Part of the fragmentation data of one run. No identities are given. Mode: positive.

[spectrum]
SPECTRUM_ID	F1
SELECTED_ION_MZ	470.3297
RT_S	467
Mass, Relative
59.051, 9.3
87.045, 5.3
117.091, 2.7
159.105, 2.9
173.113, 3.0
175.132, 11.1
203.124, 9.7
217.141, 3.2
231.154, 7.0
233.171, 4.0
233.179, 3.5
291.217, 4.3
313.200, 11.1
342.098, 6.6
347.243, 3.5
351.233, 9.8
359.202, 56.1
361.232, 3.1
365.221, 13.0
379.238, 8.3
379.261, 5.3
382.118, 3.8
382.239, 19.3
382.276, 37.2
382.312, 8.2
382.383, 6.3
395.930, 2.8
396.173, 3.8
396.262, 96.4
396.300, 5.2
396.309, 3.4
396.333, 3.0
396.352, 7.5
453.222, 3.3
453.308, 44.2
470.333, 100.0

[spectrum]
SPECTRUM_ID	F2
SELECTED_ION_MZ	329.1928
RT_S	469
Mass, Relative
98.983, 2.6
149.022, 100.0
150.025, 27.2
151.027, 39.1
174.990, 8.0
205.087, 7.9
207.090, 8.8
209.081, 4.7
229.105, 2.9
279.163, 3.0
281.152, 3.5
281.175, 6.4
312.317, 3.4
313.136, 5.0
313.155, 10.9
313.185, 2.9
329.194, 52.5

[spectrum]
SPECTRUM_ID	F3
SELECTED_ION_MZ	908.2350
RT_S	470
Mass, Relative
253.253, 2.4
297.085, 2.9
299.060, 4.6
301.141, 100.0
355.072, 15.1
359.026, 4.7
371.102, 16.8
391.282, 8.9
391.301, 2.2
410.287, 2.8
429.086, 6.6
440.288, 8.1
440.315, 3.9
445.118, 10.5
464.368, 2.9
579.285, 7.7
579.533, 93.8
908.244, 68.2

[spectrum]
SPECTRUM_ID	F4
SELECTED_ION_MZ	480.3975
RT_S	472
Mass, Relative
88.112, 10.9
89.114, 3.5
167.994, 2.2
301.141, 4.7
413.267, 100.0
478.392, 87.5
480.404, 3.0

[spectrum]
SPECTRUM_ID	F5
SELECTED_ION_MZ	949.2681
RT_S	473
Mass, Relative
413.267, 11.5
478.388, 12.7
579.533, 20.9
601.515, 22.9
699.489, 100.0
949.260, 5.2

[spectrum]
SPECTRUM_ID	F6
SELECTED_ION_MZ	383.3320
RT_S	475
Mass, Relative
157.101, 1.1
301.139, 48.4
314.150, 2.1
331.210, 45.5
383.330, 100.0

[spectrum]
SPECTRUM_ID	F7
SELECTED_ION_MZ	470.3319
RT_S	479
Mass, Relative
59.052, 9.6
87.046, 6.3
88.111, 1.6
113.059, 2.8
117.092, 2.2
132.137, 8.3
149.019, 5.0
150.021, 2.0
150.030, 2.5
151.031, 3.3
173.081, 2.0
175.132, 11.6
203.128, 6.5
221.135, 2.5
233.171, 7.7
261.173, 3.8
271.078, 2.1
271.114, 3.6
271.150, 58.4
271.223, 4.7
291.218, 6.0
349.250, 3.7
367.259, 2.1
393.217, 2.1
393.249, 2.5
393.284, 5.5
393.304, 2.1
410.197, 12.5
410.238, 11.9
410.275, 52.6
410.302, 17.6
410.320, 14.1
410.388, 4.6
410.417, 2.6
453.302, 43.6
470.335, 100.0

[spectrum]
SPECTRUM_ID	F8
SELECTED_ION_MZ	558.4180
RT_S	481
Mass, Relative
59.052, 4.8
175.133, 12.5
217.140, 1.7
233.173, 8.9
257.246, 1.6
257.271, 3.2
271.046, 4.3
271.152, 4.2
283.268, 1.6
285.266, 4.1
289.053, 2.0
291.222, 2.7
312.299, 3.8
369.356, 8.6
410.271, 6.3
410.306, 4.2
411.303, 2.4
425.312, 3.2
453.296, 6.2
470.246, 2.0
470.286, 2.4
470.331, 15.7
507.329, 6.5
511.347, 13.1
523.477, 1.8
525.368, 19.7
525.423, 1.6
528.375, 61.2
528.431, 2.1
541.396, 27.5
542.310, 2.5
542.383, 76.2
542.444, 2.9
542.472, 2.0
542.539, 63.5
558.423, 100.0

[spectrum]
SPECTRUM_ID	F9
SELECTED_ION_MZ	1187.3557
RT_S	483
Mass, Relative
59.062, 2.3
299.060, 2.2
355.067, 9.0
359.027, 3.6
371.100, 10.4
429.088, 10.6
445.120, 7.4
503.114, 3.4
684.202, 26.6
1111.290, 10.3
1146.327, 100.0
1187.350, 61.9

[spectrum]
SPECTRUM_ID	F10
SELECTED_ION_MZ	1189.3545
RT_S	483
Mass, Relative
59.063, 3.1
371.098, 2.3
429.088, 4.5
445.118, 3.6
684.206, 14.7
1111.277, 4.8
1111.317, 3.3
1146.327, 63.1
1187.360, 100.0
1189.354, 80.6

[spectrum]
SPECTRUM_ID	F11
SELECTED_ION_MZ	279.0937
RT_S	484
Mass, Relative
121.028, 10.8
149.023, 100.0
205.086, 16.9

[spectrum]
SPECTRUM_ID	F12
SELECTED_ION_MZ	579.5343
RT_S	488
Mass, Relative
301.141, 100.0
315.177, 8.1
579.536, 85.4

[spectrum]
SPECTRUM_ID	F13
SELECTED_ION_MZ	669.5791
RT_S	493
Mass, Relative
59.063, 13.8
149.024, 2.1
251.046, 3.0
279.096, 2.5
279.159, 3.0
283.253, 2.2
307.108, 5.5
363.171, 16.0
391.281, 5.9
410.439, 4.6
419.233, 7.4
475.300, 17.3
492.259, 3.6
492.320, 10.1
492.403, 100.0
492.492, 3.1
492.516, 6.5
651.597, 2.2

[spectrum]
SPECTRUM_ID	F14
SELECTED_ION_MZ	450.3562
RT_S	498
Mass, Relative
59.062, 100.0
60.065, 11.7
60.083, 5.0
130.157, 19.5
149.022, 2.5
391.288, 2.1

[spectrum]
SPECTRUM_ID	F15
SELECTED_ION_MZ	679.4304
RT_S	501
Mass, Relative
399.117, 2.9
455.181, 10.8
511.243, 76.6
567.306, 32.4
581.542, 7.6
623.369, 33.6
679.428, 100.0

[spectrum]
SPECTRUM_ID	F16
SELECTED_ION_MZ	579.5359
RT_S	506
Mass, Relative
301.141, 81.2
579.535, 100.0

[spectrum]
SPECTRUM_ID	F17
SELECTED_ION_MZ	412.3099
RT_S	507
Mass, Relative
59.051, 18.0
87.045, 10.4
117.092, 5.3
175.132, 18.3
203.127, 12.3
221.140, 2.1
233.173, 10.9
261.174, 3.2
279.183, 2.3
291.216, 2.0
367.271, 12.2
371.162, 2.8
377.253, 3.4
395.265, 100.0

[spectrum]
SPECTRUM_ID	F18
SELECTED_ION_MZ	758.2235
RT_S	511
Mass, Relative
149.043, 0.8
167.054, 0.9
221.084, 0.6
225.042, 1.2
239.093, 2.8
281.050, 1.9
285.010, 0.6
295.103, 0.6
299.061, 14.5
341.018, 0.7
344.975, 1.1
355.067, 5.3
359.028, 6.6
415.033, 5.4
429.088, 8.7
503.105, 13.4
741.192, 0.5
755.802, 0.7
758.221, 100.0

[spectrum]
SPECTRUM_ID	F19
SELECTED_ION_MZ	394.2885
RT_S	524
Mass, Relative
57.073, 3.5
88.114, 16.1
102.129, 4.5
116.144, 79.7
133.084, 7.0
134.097, 3.6
149.023, 68.7
150.025, 94.8
151.028, 100.0
151.101, 2.7
152.030, 33.1
157.091, 2.6
167.032, 8.8
168.037, 14.7
169.038, 20.2
170.041, 5.0
175.139, 2.9
187.093, 5.0
191.056, 3.7
191.110, 3.3
195.121, 38.2
209.086, 3.4
281.158, 3.5
282.170, 8.2
293.186, 3.0
311.170, 2.6
340.912, 4.9
341.216, 4.1
352.959, 3.9
359.162, 4.8
359.224, 2.8
359.299, 2.8
377.187, 2.9
377.244, 9.8
377.276, 4.3
377.325, 32.1

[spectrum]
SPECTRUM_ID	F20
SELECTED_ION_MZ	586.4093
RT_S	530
Mass, Relative
59.049, 2.4
87.044, 2.5
175.013, 2.6
175.132, 5.3
203.125, 2.4
203.138, 2.1
209.075, 2.2
228.086, 2.6
233.179, 4.2
247.053, 5.3
256.934, 3.9
257.001, 3.3
258.938, 2.8
264.191, 3.8
291.206, 2.9
313.271, 6.4
323.182, 3.9
341.094, 55.8
341.156, 9.7
341.181, 3.6
341.201, 3.9
341.233, 5.1
341.252, 2.6
341.306, 39.2
341.359, 8.4
341.383, 2.6
439.337, 5.3
551.466, 2.5
551.486, 5.3
551.513, 12.5
569.384, 13.7
569.431, 4.4
569.455, 2.0
569.519, 3.1
584.582, 4.2
586.417, 100.0

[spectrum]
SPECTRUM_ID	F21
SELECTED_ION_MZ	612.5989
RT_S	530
Mass, Relative
203.127, 2.1
231.158, 1.3
233.170, 1.8
251.101, 1.2
291.212, 2.4
299.266, 1.3
313.271, 5.1
325.262, 1.2
335.119, 1.3
341.092, 10.0
341.160, 2.5
341.303, 9.6
341.361, 2.3
551.503, 15.2
569.389, 7.7
569.449, 1.3
577.522, 5.4
586.185, 1.3
586.336, 2.4
586.417, 56.6
586.483, 2.1
586.503, 4.9
586.590, 1.9
595.338, 1.3
595.372, 1.3
595.525, 2.0
612.599, 100.0

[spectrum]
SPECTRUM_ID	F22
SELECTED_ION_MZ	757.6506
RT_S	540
Mass, Relative
59.062, 2.2
429.304, 3.8
579.532, 21.4
601.516, 27.9
699.493, 100.0
699.598, 54.8
757.651, 27.1

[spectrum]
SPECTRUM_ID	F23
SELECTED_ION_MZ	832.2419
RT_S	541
Mass, Relative
167.055, 0.7
221.084, 0.7
225.041, 0.8
239.095, 4.1
281.054, 0.7
285.012, 1.0
295.104, 0.7
299.061, 6.9
344.972, 0.6
355.071, 21.5
359.030, 2.7
373.079, 1.7
415.039, 2.4
429.089, 3.9
489.057, 0.7
503.109, 3.8
577.124, 1.8
579.540, 2.2
601.517, 3.1
613.896, 0.7
699.495, 13.4
699.597, 7.5
757.539, 0.9
757.648, 12.3
758.080, 1.9
815.202, 0.8
829.597, 0.5
832.243, 100.0

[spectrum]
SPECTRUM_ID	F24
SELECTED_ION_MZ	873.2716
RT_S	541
Mass, Relative
59.062, 2.1
239.094, 2.3
299.061, 4.7
355.070, 14.5
429.085, 2.8
503.108, 3.1
699.504, 2.9
757.669, 2.7
832.241, 100.0
873.268, 26.6

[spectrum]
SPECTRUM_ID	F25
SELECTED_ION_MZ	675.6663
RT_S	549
Mass, Relative
281.283, 2.9
360.351, 59.0
638.591, 4.4
640.628, 100.0
641.689, 4.2
641.918, 2.1
642.089, 7.1
642.285, 10.7
642.478, 6.0
642.668, 5.3
642.884, 2.3
658.640, 7.8
675.666, 16.4

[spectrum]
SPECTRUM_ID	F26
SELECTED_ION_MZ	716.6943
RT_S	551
Mass, Relative
59.063, 36.8
581.542, 7.8
640.627, 9.9
663.646, 2.6
696.597, 99.9
716.693, 100.0

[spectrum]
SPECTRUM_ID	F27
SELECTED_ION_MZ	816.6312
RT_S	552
Mass, Relative
355.252, 6.0
581.540, 2.3
640.627, 3.1
696.593, 58.9
716.693, 100.0
756.609, 87.4
757.609, 4.6
816.638, 6.7

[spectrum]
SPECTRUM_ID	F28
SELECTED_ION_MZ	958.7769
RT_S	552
Mass, Relative
301.142, 30.3
680.622, 100.0
696.590, 7.4
716.692, 7.6
756.610, 15.8
958.777, 36.2

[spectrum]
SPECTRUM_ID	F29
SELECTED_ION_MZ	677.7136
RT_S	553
Mass, Relative
360.353, 12.3
361.357, 21.8
362.360, 16.1
638.620, 2.9
640.627, 9.1
641.634, 9.2
642.635, 100.0
660.647, 6.2
664.652, 7.4

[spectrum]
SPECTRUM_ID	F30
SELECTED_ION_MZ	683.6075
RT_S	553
Mass, Relative
360.352, 7.6
361.356, 13.5
362.359, 9.3
640.629, 3.0
641.637, 2.8
642.637, 100.0

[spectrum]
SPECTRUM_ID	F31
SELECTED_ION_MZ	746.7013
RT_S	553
Mass, Relative
88.112, 4.4
89.072, 2.4
361.357, 2.8
362.361, 2.1
642.633, 70.9
680.623, 2.8
683.631, 100.0
686.636, 2.9
746.711, 6.8

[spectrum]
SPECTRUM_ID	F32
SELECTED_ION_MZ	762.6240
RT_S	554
Mass, Relative
642.635, 14.7
680.622, 100.0
683.631, 24.7
702.604, 6.5
745.740, 2.7
746.708, 3.0
762.623, 54.2

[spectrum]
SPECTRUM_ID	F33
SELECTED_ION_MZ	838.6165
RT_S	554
Mass, Relative
419.245, 3.2
642.638, 4.2
680.623, 100.0
683.634, 6.3
702.604, 5.7
762.622, 40.8
778.590, 37.7
838.615, 25.5

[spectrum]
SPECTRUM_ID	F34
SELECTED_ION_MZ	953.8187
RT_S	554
Mass, Relative
149.023, 3.5
205.085, 4.8
279.158, 25.1
360.349, 3.1
419.246, 8.1
640.626, 48.0
675.666, 22.3
680.619, 80.9
683.631, 4.5
702.608, 4.3
761.511, 4.5
762.626, 30.6
773.545, 4.5
778.589, 100.0
791.553, 2.1
838.611, 60.5
953.821, 4.3

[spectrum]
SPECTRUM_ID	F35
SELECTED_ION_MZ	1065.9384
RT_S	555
Mass, Relative
149.023, 10.1
167.033, 3.4
205.086, 2.5
279.159, 18.8
360.351, 5.6
391.285, 90.5
640.627, 100.0
675.666, 40.9
680.624, 29.5
683.629, 2.1
762.626, 13.1
773.540, 2.3
778.592, 35.4
838.616, 25.0
953.727, 3.2
953.826, 3.2
1065.945, 26.0

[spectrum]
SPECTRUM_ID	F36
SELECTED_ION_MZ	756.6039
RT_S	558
Mass, Relative
337.243, 1.6
355.253, 12.6
373.264, 3.2
397.293, 1.1
415.305, 1.1
416.312, 0.9
635.533, 0.7
696.589, 28.4
714.605, 0.7
715.458, 0.7
756.609, 100.0

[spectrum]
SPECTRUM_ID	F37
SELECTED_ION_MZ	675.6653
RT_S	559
Mass, Relative
360.353, 15.1
640.629, 100.0
675.667, 10.8

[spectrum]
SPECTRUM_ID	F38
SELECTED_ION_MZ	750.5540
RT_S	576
Mass, Relative
88.112, 4.7
451.221, 4.9
478.389, 2.1
579.531, 72.9
694.544, 12.6
721.478, 100.0
750.560, 57.6

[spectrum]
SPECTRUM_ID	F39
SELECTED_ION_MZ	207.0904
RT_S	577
Mass, Relative
59.052, 15.5
62.982, 7.9
64.930, 4.6
65.927, 11.2
80.948, 11.8
121.977, 47.0
122.083, 3.1
123.029, 3.1
124.089, 15.8
124.094, 3.2
124.936, 23.4
142.948, 17.8
149.016, 22.5
150.023, 15.6
151.028, 37.5
160.960, 26.1
161.135, 12.6
162.083, 7.2
165.097, 5.5
165.113, 7.3
165.965, 21.5
174.975, 3.8
183.976, 100.0
190.118, 6.8
191.150, 5.9

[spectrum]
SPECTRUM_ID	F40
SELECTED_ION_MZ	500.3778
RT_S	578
Mass, Relative
59.051, 9.8
102.125, 2.4
117.091, 3.9
149.021, 1.8
167.032, 1.7
175.133, 13.4
233.175, 11.5
251.049, 1.9
251.188, 2.1
261.130, 1.9
291.215, 5.7
307.103, 1.7
309.227, 1.6
314.144, 2.7
331.162, 3.3
331.211, 75.7
331.350, 1.6
349.252, 2.0
363.168, 7.1
367.259, 1.5
391.287, 6.0
419.238, 6.8
429.108, 7.4
457.297, 2.3
475.174, 2.2
475.293, 3.7
475.310, 2.3
483.355, 41.7
492.217, 4.3
492.270, 1.9
492.296, 4.1
492.404, 73.7
492.457, 3.6
492.523, 1.8
498.791, 2.0
500.382, 100.0

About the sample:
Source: Mus musculus
Run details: material: lipid standards; run type: standard; method: QTOF positive mode
Project: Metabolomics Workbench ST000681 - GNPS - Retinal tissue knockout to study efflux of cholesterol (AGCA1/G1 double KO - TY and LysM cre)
